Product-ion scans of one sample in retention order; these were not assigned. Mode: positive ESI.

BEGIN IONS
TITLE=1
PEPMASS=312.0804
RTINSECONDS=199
120.0786 9
127.0841 7
129.0728 9
174.0504 8
180.0784 7
207.0030 10
212.0412 7
227.1653 9
233.1666 8
238.0405 22
239.0482 8
239.8583 9
252.0585 100
252.0940 8
253.0633 26
253.1082 8
254.0639 14
266.0847 9
267.0813 44
268.0835 18
269.0696 8
312.0791 26
END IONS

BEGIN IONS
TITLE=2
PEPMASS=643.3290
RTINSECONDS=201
86.0910 10
120.0861 10
132.1002 20
139.0885 10
157.0675 11
159.1195 10
217.0784 16
229.1539 100
244.1287 10
262.9165 10
286.1385 30
302.1021 15
303.1105 9
379.0394 9
387.1817 12
395.8434 9
415.1820 20
417.1869 12
503.1252 10
512.2514 15
527.2119 9
643.3309 24
END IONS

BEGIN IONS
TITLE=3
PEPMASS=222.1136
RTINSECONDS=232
120.0621 7
124.0879 7
125.0362 14
125.0530 6
128.0518 5
130.0376 6
137.9304 5
152.0475 10
153.0419 10
154.0601 6
161.0486 5
161.0965 4
168.0606 6
170.0560 5
172.0709 7
179.0595 100
180.0673 6
181.0733 4
199.1959 8
207.0317 6
207.0587 15
END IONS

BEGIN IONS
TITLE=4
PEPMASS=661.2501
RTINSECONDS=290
102.0526 10
120.0825 10
139.0932 9
142.0889 11
149.1262 9
183.1512 9
213.0063 10
283.0246 9
314.1664 9
375.6531 14
405.1400 9
436.2017 10
437.1946 100
438.1343 11
438.1946 64
439.1460 10
439.1977 12
441.2980 10
504.2638 13
505.0399 23
523.9991 13
614.9120 10
END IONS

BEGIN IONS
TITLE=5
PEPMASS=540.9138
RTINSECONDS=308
119.0840 8
121.0233 9
153.0020 19
181.0653 7
200.9543 21
202.9491 10
210.0680 22
274.0289 10
292.9402 10
352.9465 94
353.9546 14
354.9460 73
355.9489 29
379.0330 72
380.0346 12
381.0301 100
381.0854 8
382.0327 12
442.9352 8
444.9305 10
538.9114 31
540.9114 45
END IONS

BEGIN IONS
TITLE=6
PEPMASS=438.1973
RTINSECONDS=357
107.0813 44
148.0866 44
157.9707 48
159.0770 43
161.0941 36
176.0889 37
184.0697 50
200.1145 34
207.1118 44
212.0847 37
235.0951 42
239.1171 46
261.0280 45
297.1633 43
303.1220 71
304.1289 39
315.7822 45
330.1709 36
352.1125 37
382.7911 37
419.2078 38
438.1971 100
END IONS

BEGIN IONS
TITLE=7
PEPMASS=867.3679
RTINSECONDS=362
69.0745 11
119.0820 10
239.1388 10
276.0965 10
327.1909 9
346.1405 10
351.2257 10
369.2814 11
419.1961 10
426.2460 10
437.1890 43
438.1959 19
441.9669 10
453.1674 100
454.1714 24
456.3702 10
549.3344 10
603.5436 11
605.5449 13
675.8269 12
693.0765 10
857.5808 10
END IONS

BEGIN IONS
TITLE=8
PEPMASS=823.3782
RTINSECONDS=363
203.0754 5
223.7690 5
224.8974 6
264.2724 7
297.0197 5
387.2163 5
393.9756 5
409.1777 20
410.1791 7
437.1285 7
437.1948 100
438.1985 27
439.1984 14
448.2366 5
450.8707 5
479.1281 6
527.1077 5
561.1378 5
561.2413 5
599.0604 5
688.0618 6
757.1325 5
END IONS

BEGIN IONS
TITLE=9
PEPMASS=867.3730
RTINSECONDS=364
191.0277 8
256.9654 9
276.1492 12
283.0227 8
354.1710 10
359.1262 8
398.2283 9
409.1746 15
425.1549 8
427.8109 8
437.1970 10
438.1988 12
444.0587 9
453.1681 100
454.1670 51
455.1728 22
456.1685 13
512.1277 9
513.1223 8
628.0593 8
644.6719 8
686.1545 9
END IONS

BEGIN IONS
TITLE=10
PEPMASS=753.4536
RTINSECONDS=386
138.0566 8
147.1133 8
189.0846 7
227.0816 7
228.0982 7
303.1209 8
324.1844 7
335.2203 14
337.2031 15
337.2314 10
338.2408 9
339.2091 9
339.2490 87
340.2496 17
374.0260 12
415.1599 8
422.1922 8
437.1926 100
438.1956 41
473.6521 8
533.8508 8
568.1750 8
END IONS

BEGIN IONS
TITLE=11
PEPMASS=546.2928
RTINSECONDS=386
72.0601 18
86.0928 16
103.0551 19
104.1037 28
119.0815 49
124.9953 16
133.0599 15
135.0790 16
174.0951 15
184.0723 100
208.0014 29
250.0939 15
265.0838 14
292.2357 14
305.1837 17
339.2816 16
339.8889 15
342.0913 15
382.9427 21
461.1979 16
526.5093 16
543.3401 17
END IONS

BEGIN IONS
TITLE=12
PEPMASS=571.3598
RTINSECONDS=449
110.0911 10
119.0819 9
123.0825 13
149.0231 100
150.0295 13
196.8967 10
204.9834 10
205.0827 58
247.2053 12
279.1576 39
280.1673 11
291.0072 11
291.2290 11
292.2216 10
293.1421 11
293.2098 28
293.2529 10
294.2134 12
301.1420 62
302.1464 15
345.2238 9
346.3142 11
END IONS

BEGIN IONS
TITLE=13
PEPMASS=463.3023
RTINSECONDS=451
95.0828 7
98.0332 8
98.0678 6
112.0498 6
129.0479 7
132.1008 6
165.0948 6
184.0687 10
186.0899 6
213.0932 7
270.1206 6
281.1693 6
294.3114 14
306.2157 6
307.1800 7
323.1899 7
349.8034 7
377.1927 11
392.2958 6
419.2726 7
460.1992 6
463.3021 100
END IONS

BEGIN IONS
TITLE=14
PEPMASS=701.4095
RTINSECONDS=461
97.0273 15
118.0818 16
122.0921 14
126.0599 14
133.0845 36
146.0809 16
149.1287 16
177.1105 15
184.0718 100
335.1853 16
339.2918 18
347.2210 15
349.2400 28
375.2467 15
391.2891 15
401.2248 14
403.2575 26
409.2926 18
495.3222 15
512.1771 15
556.3635 16
701.4111 40
END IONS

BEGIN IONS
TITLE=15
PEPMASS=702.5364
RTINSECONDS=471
51.9378 13
88.0461 13
89.0558 22
119.0798 13
133.0823 87
134.0878 23
177.1083 43
184.0711 100
187.0267 13
221.1387 22
264.2648 16
321.2446 20
350.2674 17
364.2572 24
416.2870 18
428.1893 14
503.3083 43
504.3171 26
604.5462 19
659.2889 60
660.2791 17
702.5309 15
END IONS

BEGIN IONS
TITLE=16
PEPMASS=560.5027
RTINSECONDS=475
79.0531 16
85.0300 17
126.0554 14
173.0789 13
212.0586 12
212.0992 12
219.1687 11
225.0939 13
235.0676 13
245.0770 12
264.2731 14
273.0789 11
277.1740 14
293.2072 14
321.2412 30
321.2918 12
322.2403 11
345.2457 13
419.3055 12
431.2422 14
545.1254 11
560.5019 100
END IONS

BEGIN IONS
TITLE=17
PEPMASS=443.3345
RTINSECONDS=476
93.0643 7
95.0675 7
109.0964 7
119.0863 9
142.9432 8
149.1385 9
155.0835 10
162.0367 9
184.0861 8
191.1789 7
225.1240 8
226.2498 7
261.1440 9
266.1889 8
269.1320 9
294.2717 10
322.3077 9
340.3145 7
357.2303 8
365.3232 8
441.3362 8
443.3339 100
END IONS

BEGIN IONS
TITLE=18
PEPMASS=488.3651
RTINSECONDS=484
65.9096 15
97.0801 16
110.0681 17
119.0905 20
137.0634 17
150.1304 14
151.0721 14
165.1102 14
169.0439 15
217.0990 15
241.0390 13
258.1679 14
306.1568 14
313.3496 16
340.3948 13
361.2650 13
365.1519 13
403.1859 16
443.3089 16
444.2720 18
470.2579 14
488.3657 100
END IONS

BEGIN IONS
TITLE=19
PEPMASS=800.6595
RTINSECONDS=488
97.0958 4
115.0748 5
138.0589 4
184.0720 100
185.0750 8
252.2701 13
264.2671 29
265.2780 6
282.2797 7
338.3427 6
348.0324 5
356.3540 5
357.3538 6
398.3588 5
590.5898 9
602.5870 15
603.5988 5
620.5959 12
621.5952 12
782.6524 7
783.6389 5
784.6421 6
END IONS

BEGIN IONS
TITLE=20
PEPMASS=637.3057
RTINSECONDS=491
132.1032 9
147.1154 17
184.0714 17
197.0473 9
271.2263 14
295.1114 9
321.2339 10
321.3384 10
337.0245 53
337.2733 27
339.2849 12
393.0330 12
393.0856 51
394.0809 16
469.1157 9
525.1849 39
526.1830 16
528.1850 16
581.2426 100
582.2479 32
583.2388 11
637.3063 45
END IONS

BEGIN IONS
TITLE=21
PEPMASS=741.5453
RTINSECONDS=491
87.0450 20
138.0497 20
177.1113 18
184.0730 73
237.2214 20
239.1664 20
264.2706 34
292.2904 18
344.2716 22
361.2753 24
417.2974 22
431.2797 26
456.3701 21
459.5008 19
461.2819 31
558.4785 23
599.5057 42
603.5348 100
604.5416 56
605.5609 21
682.4772 71
683.4826 30
END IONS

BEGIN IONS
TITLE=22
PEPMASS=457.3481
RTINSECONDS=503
97.1017 8
112.1131 8
118.0830 9
123.1137 9
135.0748 10
137.0448 8
163.1493 10
174.1490 9
184.0697 8
184.1642 8
189.0327 12
226.2616 8
231.1150 8
274.1938 8
279.1068 8
312.9522 8
317.2464 8
325.3097 17
359.2956 8
409.3522 8
438.3382 9
457.3484 100
END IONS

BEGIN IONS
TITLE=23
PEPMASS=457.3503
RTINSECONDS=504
98.0943 10
109.0972 11
110.0994 8
116.0664 8
121.1008 9
132.0780 10
153.1314 8
156.1333 7
162.8549 8
174.1481 21
175.1511 16
184.0770 9
189.0245 7
200.0358 9
254.2766 8
267.1722 7
275.2365 8
310.3799 9
337.1789 8
400.2299 8
408.3774 8
457.3529 100
END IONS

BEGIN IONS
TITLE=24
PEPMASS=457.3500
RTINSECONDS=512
83.0782 5
89.1050 5
97.0978 5
98.0949 9
124.0835 4
130.0662 5
132.0986 4
149.1287 5
153.1314 5
156.1411 8
168.0788 4
174.1495 11
196.0774 4
227.7981 5
244.0574 4
305.2602 5
325.3079 11
326.3146 6
393.4309 5
445.8825 5
454.5009 10
457.3507 100
END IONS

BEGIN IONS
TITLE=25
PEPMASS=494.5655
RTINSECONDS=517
110.0638 7
121.0639 7
123.0757 7
134.0683 7
140.0630 7
163.0094 7
175.1219 8
223.1312 7
266.2888 8
270.2780 7
270.3135 7
282.3169 6
283.1693 7
285.7709 8
299.2293 8
304.3123 6
309.1479 7
363.1805 7
373.0335 6
475.3099 7
492.5690 6
494.5664 100
END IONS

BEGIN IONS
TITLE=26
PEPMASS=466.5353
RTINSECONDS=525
91.0558 7
130.0820 6
140.0654 7
149.1300 7
155.9931 9
161.1268 7
205.1595 7
211.0841 7
224.1345 7
236.0865 7
240.2740 10
242.0831 8
242.2912 17
254.1528 9
263.1969 6
324.3631 10
349.2422 7
382.2349 7
418.2191 8
419.3093 6
421.2572 6
466.5369 100
END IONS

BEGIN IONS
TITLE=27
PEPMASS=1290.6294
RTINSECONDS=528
575.3718 9
637.1436 7
637.3073 76
637.3784 11
638.3036 21
639.3129 9
650.6582 10
651.4020 7
654.0937 9
654.3298 100
654.4271 9
655.3367 28
656.3287 9
657.5101 7
659.2910 9
760.5674 7
824.4984 7
975.4575 7
1009.5738 6
1273.5895 14
1274.5809 6
1290.6249 7
END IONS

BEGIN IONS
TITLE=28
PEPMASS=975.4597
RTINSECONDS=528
204.0623 11
204.0879 12
290.0822 10
335.2526 27
337.1951 17
337.2654 15
338.2181 10
339.2538 11
341.2061 10
343.2333 11
344.2569 11
367.1377 10
517.3728 11
637.3038 100
637.3716 17
638.3141 53
644.5004 11
654.3271 15
659.2922 71
660.1013 10
660.2905 20
661.2955 27
END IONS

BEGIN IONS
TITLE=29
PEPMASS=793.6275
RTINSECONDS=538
166.0645 10
171.1362 11
178.1189 12
184.0733 76
206.1529 16
220.1665 15
221.1752 100
222.1796 15
249.1770 10
250.1805 85
266.1739 56
309.2499 13
362.3001 16
405.2990 18
406.3014 14
407.2835 17
407.3527 18
408.3145 34
409.3141 12
437.3445 14
485.1599 11
653.5539 13
END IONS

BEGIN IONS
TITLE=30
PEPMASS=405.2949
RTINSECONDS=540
76.9864 51
109.1025 100
124.9922 65
136.0737 47
137.0563 52
159.0744 42
179.1460 60
184.0717 77
201.1534 46
221.1839 44
241.0543 49
244.0852 56
248.1674 56
260.0493 44
261.2174 47
264.2659 77
283.2632 55
286.2283 49
305.1696 42
365.3112 47
387.3288 51
405.2960 74
END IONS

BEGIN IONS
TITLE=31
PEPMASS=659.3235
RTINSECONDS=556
89.1050 8
138.0590 10
204.0906 8
264.2697 11
282.2740 14
317.2091 9
331.1434 8
362.3050 10
363.3273 9
373.2032 9
403.3418 9
439.2629 8
444.2346 9
445.3730 10
582.2870 8
583.2947 8
611.5160 8
631.3863 9
639.3078 8
640.3536 9
657.5161 17
659.3242 100
END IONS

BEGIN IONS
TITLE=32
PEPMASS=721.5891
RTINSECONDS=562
123.1155 2
184.0723 100
185.0764 7
239.2370 7
308.2961 2
313.2720 3
542.4921 3
543.4802 2
576.5039 6
577.5172 19
578.5233 12
579.5219 5
666.4824 3
719.5186 4
719.5660 2
END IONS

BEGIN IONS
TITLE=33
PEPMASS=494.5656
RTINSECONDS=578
85.1034 2
102.0887 2
109.1010 1
110.0688 2
118.9821 2
125.1131 1
175.1090 1
184.0751 2
242.2801 4
254.1879 2
255.2348 1
257.2672 2
258.2804 5
270.3109 1
270.3350 2
326.3606 1
333.2737 1
401.3441 2
479.5426 2
492.3362 2
492.5538 2
494.5670 100
END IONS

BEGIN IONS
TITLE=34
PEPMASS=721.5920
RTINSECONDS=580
86.0911 2
104.1073 3
109.0993 4
126.0957 2
140.1174 2
157.1575 2
168.0660 2
184.0731 100
185.0748 9
186.0820 2
239.2358 3
308.2882 2
313.2795 3
361.2721 4
466.5415 2
576.5116 5
577.5168 36
578.5226 16
579.5249 5
580.5316 4
666.4826 2
718.5797 4
END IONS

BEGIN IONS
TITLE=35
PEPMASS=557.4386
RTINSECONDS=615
83.0853 11
97.0997 12
101.0689 11
111.0839 11
117.0729 14
118.0860 12
124.0834 19
145.1308 17
175.0562 11
190.0972 10
197.1335 14
204.0790 10
233.1453 12
255.2091 10
257.7304 12
271.1572 11
301.1409 10
430.3219 11
472.4326 10
509.5456 16
555.5736 13
557.4376 100
END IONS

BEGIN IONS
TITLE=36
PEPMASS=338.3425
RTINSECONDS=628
110.0578 7
119.0473 7
122.1010 8
123.0804 7
126.0935 8
128.1082 10
131.0772 11
142.1237 9
145.0402 9
145.0761 7
156.1350 7
171.0947 9
180.0841 9
224.1350 8
235.2143 9
268.2003 9
280.2440 8
284.2984 7
296.1514 11
296.2974 14
306.1503 7
338.3444 100
END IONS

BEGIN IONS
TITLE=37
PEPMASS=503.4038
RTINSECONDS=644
103.0409 30
107.0730 36
119.0818 29
125.0219 44
163.0350 40
180.1105 34
183.0677 32
201.0942 40
247.1570 33
256.2650 48
260.1680 30
265.1711 39
277.1772 32
284.2910 100
366.3607 30
431.1596 29
459.3493 35
469.4133 33
500.4447 31
500.5249 48
501.5228 32
503.4049 49
END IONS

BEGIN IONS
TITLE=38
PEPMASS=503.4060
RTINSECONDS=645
81.0559 52
107.0855 55
113.0560 44
116.1030 40
132.0988 45
140.0775 46
148.0868 40
149.0924 77
151.0796 39
203.1094 40
207.0635 41
237.2277 40
256.2587 40
359.2056 40
387.3007 40
417.3586 48
419.3387 39
500.5183 51
501.4266 69
501.4773 58
501.5240 91
503.4087 100
END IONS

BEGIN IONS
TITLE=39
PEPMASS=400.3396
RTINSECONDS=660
81.0701 47
93.0661 100
101.0729 49
112.1192 64
118.0854 52
134.0546 88
134.0937 49
137.1285 46
150.0918 83
151.0915 46
163.1506 51
165.1619 54
184.0723 67
184.0983 61
249.1736 52
257.2679 53
270.2742 51
277.8958 45
284.2677 87
296.2883 82
303.2766 47
328.3240 55
END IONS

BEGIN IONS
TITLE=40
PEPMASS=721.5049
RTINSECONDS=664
116.0686 11
118.0516 10
124.0858 10
137.9259 10
150.1427 11
152.0707 9
180.0840 9
184.0726 100
185.0754 15
213.1196 9
228.2064 11
260.2003 9
315.2069 12
411.1440 9
495.2641 14
551.3238 31
577.5186 23
579.5320 13
607.3815 41
663.4479 16
664.4468 9
685.4373 20
END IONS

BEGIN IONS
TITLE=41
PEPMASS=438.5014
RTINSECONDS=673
81.0683 15
109.1004 15
111.0462 12
121.0946 13
130.1523 13
151.0842 12
153.0944 14
161.0561 14
171.1126 13
182.0739 13
190.1630 13
207.1689 14
214.2497 20
247.2382 13
309.0922 12
310.1415 14
349.3055 12
359.3254 13
390.2434 13
394.2985 13
436.4019 12
438.5018 100
END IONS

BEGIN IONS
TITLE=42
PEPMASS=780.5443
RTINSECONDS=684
86.0965 9
96.0584 7
121.0224 7
146.9808 20
164.0060 10
171.1152 8
184.0728 100
227.2020 7
575.5062 7
578.5198 11
597.4851 10
598.5081 10
599.4998 12
599.6191 7
600.5042 10
607.3895 8
608.3923 9
663.4565 11
665.4614 9
721.4806 10
723.5104 10
780.5470 22
END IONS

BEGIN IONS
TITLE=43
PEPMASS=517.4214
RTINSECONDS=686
86.0930 44
97.0627 46
123.1113 49
169.1683 64
209.1511 45
212.1139 44
231.1529 39
245.2299 39
256.1410 43
257.2875 49
270.3237 67
293.8355 50
309.3060 41
319.2645 49
365.2169 45
369.2128 42
429.2225 42
471.4059 39
514.5448 100
514.8080 73
515.4249 64
515.5339 68
END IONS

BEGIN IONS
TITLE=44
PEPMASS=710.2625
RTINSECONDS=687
184.0738 7
264.2691 8
309.1835 7
439.2036 7
495.2683 12
496.2721 7
551.3301 12
607.3939 19
608.3908 8
651.2079 8
653.2015 9
663.4633 11
665.4770 7
667.2374 100
668.2413 45
669.2346 50
670.2360 22
671.2311 7
686.2472 8
687.2455 7
707.4800 8
708.2730 9
END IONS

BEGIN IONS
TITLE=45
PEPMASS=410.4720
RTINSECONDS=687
85.0943 14
116.0537 17
121.0992 13
124.0814 13
135.1225 14
140.0750 16
142.0298 15
149.1263 14
172.0763 17
177.0955 14
184.0714 17
189.1067 13
213.1777 12
214.2527 18
227.1417 13
228.2275 13
239.1357 15
243.1300 14
265.2751 15
270.3269 12
303.2355 14
410.4724 100
END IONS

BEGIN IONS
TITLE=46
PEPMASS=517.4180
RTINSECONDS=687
51.8977 40
101.0650 47
109.1109 48
121.1013 50
124.0814 65
154.9523 33
205.1257 36
233.1882 35
256.2681 42
289.2470 33
327.3167 45
417.2447 50
435.6875 35
439.9007 38
471.2892 35
477.8018 38
514.5277 60
514.5663 36
515.3688 100
515.4650 55
515.5295 97
517.4231 64
END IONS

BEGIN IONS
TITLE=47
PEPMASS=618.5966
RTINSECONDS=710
91.0617 23
101.0686 29
123.0761 19
124.0872 22
125.0889 33
147.0799 19
186.1362 19
213.1372 19
240.2315 21
268.3013 21
271.2254 33
272.2293 22
291.2313 23
335.3532 24
336.2857 20
374.2066 19
402.2333 20
523.1632 19
569.4467 22
615.5893 23
616.5963 22
618.5953 100
END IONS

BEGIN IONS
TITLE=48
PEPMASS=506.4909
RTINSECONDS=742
132.1032 27
215.1616 28
222.0890 27
222.8510 24
240.2642 30
253.0673 27
254.2840 92
258.2776 37
264.2657 25
268.2931 33
282.3139 47
284.2939 67
286.3102 62
294.3329 24
317.2146 24
429.3106 27
443.3468 24
445.4462 24
447.3017 36
455.8945 28
492.5501 100
503.4491 27
END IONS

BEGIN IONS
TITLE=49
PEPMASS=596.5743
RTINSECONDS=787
101.0683 11
125.1311 10
133.0830 11
181.1634 9
206.1092 9
230.1566 10
252.2713 19
264.2679 100
265.2730 30
280.2940 9
282.2833 11
282.3511 10
283.2871 9
286.1919 11
292.2982 13
301.2899 9
312.3208 18
408.4603 13
480.5201 13
482.5292 14
576.5804 13
577.5746 10
END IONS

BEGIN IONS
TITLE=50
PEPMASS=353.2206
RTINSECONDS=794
107.0589 19
124.0842 31
125.0689 13
125.0845 14
131.0614 14
148.0852 100
149.0691 18
173.0871 14
213.1179 12
214.1281 14
227.1031 12
227.1301 16
230.1411 69
237.1108 13
254.1371 19
261.1700 14
265.2754 12
271.1724 16
292.2976 13
293.0356 13
305.0837 14
310.3665 12
END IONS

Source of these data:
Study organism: Pseudomonas aeruginosa group
Mass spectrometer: maXis
Sample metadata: setting: pH 8; health: cystic fibrosis; material: sputum culture in artificial CF medium
Project: WinCF pH Experiments
MassIVE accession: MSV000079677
